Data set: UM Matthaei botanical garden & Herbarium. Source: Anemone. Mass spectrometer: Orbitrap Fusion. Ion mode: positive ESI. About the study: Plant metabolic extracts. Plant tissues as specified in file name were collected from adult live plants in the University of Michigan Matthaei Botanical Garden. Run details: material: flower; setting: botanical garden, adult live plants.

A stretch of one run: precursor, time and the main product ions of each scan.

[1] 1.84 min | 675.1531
52.9259|3
53.9562|3
73.9981|3
245.9940|12
247.0011|34
275.9935|5
276.9997|24
289.0038|8
291.0155|7
301.0019|28
303.0169|8
307.0129|6
349.0327|52
363.0374|100
381.0473|39
409.0529|15
423.0582|85
441.0701|26
453.0689|19
483.0807|56
495.0941|7
543.1040|4
555.1096|28

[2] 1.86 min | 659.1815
53.8935|4
157.8560|4
224.2352|4
407.0883|9
425.0968|23
467.1087|10
473.1155|8
539.1400|100
539.2230|5
552.5782|4
641.0286|4
659.1817|12

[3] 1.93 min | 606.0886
215.9709|4
271.9977|5
275.9929|20
281.9824|2
287.9939|3
290.0092|6
299.9927|54
302.0085|3
311.9940|4
318.0031|5
330.0031|9
331.0112|2
360.0136|4
378.0245|100
492.0569|2

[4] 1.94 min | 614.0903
176.9617|3
177.9691|16
217.9638|81
222.9659|7
235.9733|6
260.9825|6
278.9918|9
288.9777|11
289.7787|3
289.9847|11
307.9960|7
338.0083|4
339.0138|100
368.0256|3
533.7717|3

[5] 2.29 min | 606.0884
215.9716|4
271.9978|5
275.9928|19
281.9823|2
287.9912|2
290.0085|6
299.9928|55
302.0078|3
311.9922|5
318.0033|4
330.0031|9
331.0120|2
360.0129|5
378.0245|100

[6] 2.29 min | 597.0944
242.9984|3
266.9978|8
278.9969|3
290.9986|5
293.0142|10
301.0490|2
303.0468|2
309.0085|4
321.0085|43
321.0550|9
339.0190|5
349.0703|7
351.0197|11
367.0340|7
369.0298|100
483.0617|12

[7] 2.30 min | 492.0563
51.0312|2
93.9550|2
169.9659|4
215.9718|5
227.2375|3
251.9917|3
271.9990|11
275.9928|31
288.9985|3
290.0095|5
299.9926|65
302.0100|3
311.9929|7
318.0015|6
330.0045|10
331.0116|4
360.0127|7
378.0243|100
459.6871|4

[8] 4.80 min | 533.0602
89.9713|3
129.8705|4
159.8760|3
257.1849|4
301.0194|4
325.0030|6
343.0138|16
361.0228|100
379.0328|27
403.0277|4
427.0360|8
429.0502|10
487.0554|74
505.0696|20

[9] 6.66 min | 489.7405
73.0291|5
175.1481|3
177.1640|2
201.1642|5
205.1586|6
223.1697|5
235.1687|2
247.1700|3
317.0552|2
393.0860|2
394.2006|5
403.2069|8
403.7078|3
425.3400|4
435.3238|5
438.2245|4
443.3521|69
444.3574|4
453.3372|5
469.2273|100
469.7294|27
471.3498|2
478.2326|14
478.7339|5
489.7406|15

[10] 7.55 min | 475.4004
64.9165|5
65.9742|4
81.8872|4
153.0033|15
155.0194|22
171.0143|100
172.1149|6
173.0095|8
175.0058|10
223.1186|19
239.1137|43
318.7482|6
391.3055|23
434.3008|22
475.4053|57

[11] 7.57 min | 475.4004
152.1988|5
153.0036|15
155.0188|15
160.0721|5
171.0140|89
171.9400|5
173.0100|12
175.0069|7
221.1021|11
223.1183|23
239.1134|55
334.9407|9
334.9749|9
347.7802|6
361.8010|6
391.3060|42
434.2987|33
457.3978|7
475.4037|100

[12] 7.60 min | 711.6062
69.0455|100
110.8836|3
157.0145|3
173.0097|22
312.8158|2
443.8016|3
459.3247|32
490.3590|3
693.5959|5
711.6065|91

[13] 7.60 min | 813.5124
92.0424|4
184.0733|15
334.9372|5
335.0003|4
335.0352|4
446.2361|5
519.2924|29
535.2902|19
746.2327|8
772.5363|5
813.5104|100

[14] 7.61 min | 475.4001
77.9870|3
118.0503|14
146.0102|5
153.0037|13
155.0193|14
171.0140|100
173.0094|5
174.0090|4
175.0069|10
221.1022|9
223.1176|11
229.0024|4
230.0045|4
239.1131|38
311.2256|3
334.9518|5
334.9847|6
335.0175|4
391.3056|20
407.3028|5
434.3011|12
457.3911|5
475.4032|51

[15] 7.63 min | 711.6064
69.0455|100
157.0151|4
173.0099|21
334.9581|2
409.2962|2
459.3241|42
693.5978|5
711.6065|97

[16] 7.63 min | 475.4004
110.0721|3
118.0501|5
153.0036|16
155.0190|16
171.0141|100
172.1154|4
173.0094|5
175.0065|11
194.0305|5
208.2446|4
221.1024|10
223.1180|14
229.0013|5
239.1126|36
243.1089|5
282.7022|4
360.8915|4
391.3055|20
434.2994|17
475.4058|45

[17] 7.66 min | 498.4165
137.0085|2
153.0035|16
155.0191|18
171.0141|100
194.0302|4
221.1025|7
223.1182|14
239.1131|35
391.3060|21
407.3018|3
457.3876|3
475.4003|34

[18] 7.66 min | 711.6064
69.0455|100
157.0151|4
173.0098|21
379.3142|2
459.3242|35
693.5989|5
711.6064|92

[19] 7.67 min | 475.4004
72.9975|3
81.0704|2
135.1175|3
137.0092|4
153.0034|19
154.9954|2
155.0192|20
169.1513|3
171.0141|100
172.1158|3
173.0104|5
174.0098|3
175.0071|6
194.0307|6
212.1644|3
221.1031|6
223.1183|15
229.0017|6
239.1128|36
262.8090|3
268.0896|4
357.0767|3
389.2861|4
391.3061|21
434.3012|19
475.4072|49

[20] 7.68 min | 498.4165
137.0086|3
153.0035|17
155.0192|17
171.0141|100
194.0300|5
221.1025|6
223.1182|13
239.1131|34
391.3059|20
407.3012|3
457.3892|3
475.4003|31

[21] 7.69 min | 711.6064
69.0455|100
157.0148|4
173.0098|21
409.2973|3
459.2593|2
459.3235|36
693.5987|4
711.6066|96

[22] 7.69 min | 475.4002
68.0329|2
118.0501|6
135.1165|3
137.0087|2
153.0036|11
155.0190|16
171.0140|100
172.1150|5
173.0097|8
175.0069|7
177.0878|3
194.0301|4
207.0994|4
221.1029|7
223.1178|17
234.1119|4
239.1132|32
243.1056|3
246.1345|2
251.1254|7
281.1098|3
281.1351|12
282.1071|4
327.1774|4
391.3061|29
407.3028|3
434.2972|14
475.4055|50

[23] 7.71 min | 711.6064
69.0455|99
157.0150|3
173.0099|25
409.2954|2
459.3236|38
693.5966|6
711.6066|100

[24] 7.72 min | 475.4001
57.0708|5
71.0865|3
83.0862|3
116.0532|3
118.0501|4
126.0861|2
135.0807|10
153.0035|16
155.0196|16
171.0140|100
173.0099|6
174.0101|4
174.1116|4
175.0071|7
191.1066|5
194.0298|4
218.9947|3
221.1025|7
223.1185|14
230.0012|4
230.2679|3
239.1126|41
281.1067|4
310.2486|4
391.3054|26
434.3013|19
437.8536|3

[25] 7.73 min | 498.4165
137.0087|3
153.0035|17
155.0191|17
171.0141|100
194.0301|5
221.1024|7
223.1181|14
239.1130|35
391.3060|19
407.3010|3
457.3903|2
475.4000|30

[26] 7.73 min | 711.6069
69.0455|100
157.0148|4
173.0098|20
409.2970|2
459.3238|35
633.5314|3
693.5933|4
711.6069|83

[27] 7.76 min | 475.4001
57.0708|4
116.0531|6
135.0805|10
137.0091|4
153.0037|15
155.0190|20
165.0888|13
171.0141|100
172.1152|8
173.0104|9
174.1115|3
175.0069|9
191.1070|8
192.8596|3
194.0292|4
195.0993|5
211.1877|3
221.0809|3
221.1027|7
223.1186|17
229.0019|4
239.1129|47
243.1050|4
251.7255|3
391.3073|29
407.2960|3
434.3013|22
457.3893|4

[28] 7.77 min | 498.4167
137.0086|3
153.0035|17
155.0192|18
171.0141|100
194.0302|5
221.1025|7
223.1182|14
239.1130|37
391.3061|21
407.3014|3
457.3893|2
475.4003|32

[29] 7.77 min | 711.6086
69.0455|99
157.0150|5
173.0099|22
341.3069|3
409.2997|3
459.3237|34
633.5302|8
693.5989|5
711.6069|100

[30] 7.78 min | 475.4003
51.0046|2
57.0707|3
84.0096|2
116.0534|7
152.9928|3
153.0033|16
155.0192|20
171.0140|100
172.1151|17
173.0097|9
173.1191|3
174.1110|4
175.0070|12
194.0297|4
221.1025|8
223.1181|20
239.1130|48
241.1092|3
243.1045|4
288.0365|3
391.3065|25
421.0206|3
434.2980|17
435.4214|3
457.3931|3

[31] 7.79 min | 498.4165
137.0083|3
153.0035|16
155.0191|18
171.0140|100
194.0302|5
221.1024|6
223.1181|13
239.1130|34
262.1292|2
391.3060|20
407.3004|3
457.3894|2
475.4000|30

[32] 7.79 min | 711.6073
69.0455|99
157.0147|4
173.0098|21
296.2949|17
379.3150|2
409.2991|3
459.3235|36
633.5295|6
693.6022|4
711.6067|100

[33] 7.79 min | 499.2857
137.0090|1
153.0035|4
154.0036|1
155.0192|4
156.0188|1
159.0917|2
171.0141|24
172.0138|9
188.0707|6
194.0301|1
195.0298|1
205.0972|5
221.1023|1
222.1041|1
223.1181|4
224.1195|3
239.1130|9
240.1146|7
262.1292|1
381.1854|1
391.3066|2
392.3083|9
408.3039|1
458.3928|1
467.2590|2
475.4005|2
476.4026|25
499.2853|100

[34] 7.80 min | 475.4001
89.0600|3
107.0858|4
116.0535|9
118.0496|4
128.1431|3
153.0038|15
155.0197|14
157.1303|3
171.0140|100
172.1159|23
173.0110|10
174.0105|5
174.1122|6
175.0065|14
221.1030|7
223.1174|28
229.0007|5
239.1132|58
243.1068|5
281.1075|4
282.1077|4
288.0338|6
290.0292|3
391.3058|33
433.2974|5
434.3008|43
434.3535|4
457.3939|7

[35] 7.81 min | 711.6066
69.0455|100
157.0148|4
173.0099|22
296.2950|10
379.3150|2
409.2981|2
459.3239|38
633.5263|3
693.5990|5
711.6070|100

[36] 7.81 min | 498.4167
137.0086|3
153.0036|18
155.0192|19
171.0141|100
194.0301|5
221.1024|7
223.1181|17
239.1131|39
262.1288|3
391.3062|22
407.3011|3
457.3896|3
475.4001|37

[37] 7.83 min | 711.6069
69.0455|100
157.0148|4
173.0099|23
379.3148|2
409.2985|3
459.3238|35
693.5988|5
711.6067|95

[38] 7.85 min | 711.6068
69.0455|99
157.0149|4
173.0098|21
459.3239|39
693.5983|5
711.6066|100

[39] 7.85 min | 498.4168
137.0087|3
153.0035|16
155.0191|18
171.0141|100
194.0302|5
221.1025|8
223.1181|19
239.1130|48
246.1339|2
262.1290|3
391.3060|31
407.3008|4
457.3898|5
475.4000|71

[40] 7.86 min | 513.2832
75.9311|2
209.1171|4
237.1123|9
323.8648|3
329.3043|3
513.2825|100

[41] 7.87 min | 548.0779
332.9587|4
346.9738|30
364.9840|20
366.3723|2
376.9282|3
394.9395|3
406.9418|3
408.9558|2
410.9341|3
422.9723|9
424.9513|53
428.9445|2
438.9670|30
440.9845|8
442.9613|9
452.9827|42
456.9779|16
470.9931|71
485.0091|100
489.0060|3
499.0245|70
503.0203|18
507.3453|3
517.0340|27

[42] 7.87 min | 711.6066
69.0455|100
157.0146|4
173.0098|23
409.2977|3
459.3238|36
693.5983|5
711.6072|95

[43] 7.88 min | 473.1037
83.0861|1
116.0532|15
118.0491|1
128.1436|5
171.0141|1
172.1156|35
173.0098|10
173.1194|1
174.1111|3
239.1131|1
241.1089|4
270.0226|1
286.0365|2
288.0335|9
311.0492|1
397.1598|1
473.1034|100

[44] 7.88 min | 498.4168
137.0085|2
153.0036|17
155.0191|17
171.0141|100
194.0301|4
221.1025|9
223.1182|19
239.1131|49
246.1345|2
262.1295|2
389.2916|2
391.3063|33
407.3008|3
424.9511|3
457.3887|5
475.4002|74

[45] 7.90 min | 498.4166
137.0086|2
153.0034|18
155.0191|17
171.0140|100
194.0301|4
221.1024|9
223.1181|20
239.1130|53
262.1289|3
389.2904|2
391.3060|32
407.3007|4
457.3897|5
475.4000|77

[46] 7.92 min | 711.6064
69.0455|100
157.0150|4
173.0098|22
409.2968|3
459.3239|33
693.5961|4
711.6066|90

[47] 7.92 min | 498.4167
137.0087|2
153.0035|17
155.0192|18
171.0141|100
194.0304|4
221.1024|7
223.1182|14
239.1130|36
391.3060|19
407.3010|3
457.3901|2
475.4001|32

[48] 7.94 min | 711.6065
69.0455|100
157.0149|4
173.0098|23
379.3120|2
409.2979|3
459.3239|37
693.6012|4
711.6068|97

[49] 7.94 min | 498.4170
137.0086|2
153.0035|16
155.0191|16
171.0141|100
194.0301|5
221.1025|6
223.1182|14
239.1130|36
262.1287|2
391.3061|20
407.3004|3
457.3888|2
475.4001|32

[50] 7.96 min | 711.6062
69.0455|100
157.0149|4
173.0099|22
379.3143|2
409.2984|2
459.3236|38
693.5966|4
711.6066|94

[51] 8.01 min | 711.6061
69.0455|100
157.0150|4
173.0098|23
379.3139|2
409.2957|3
459.3236|37
693.5968|4
711.6067|92
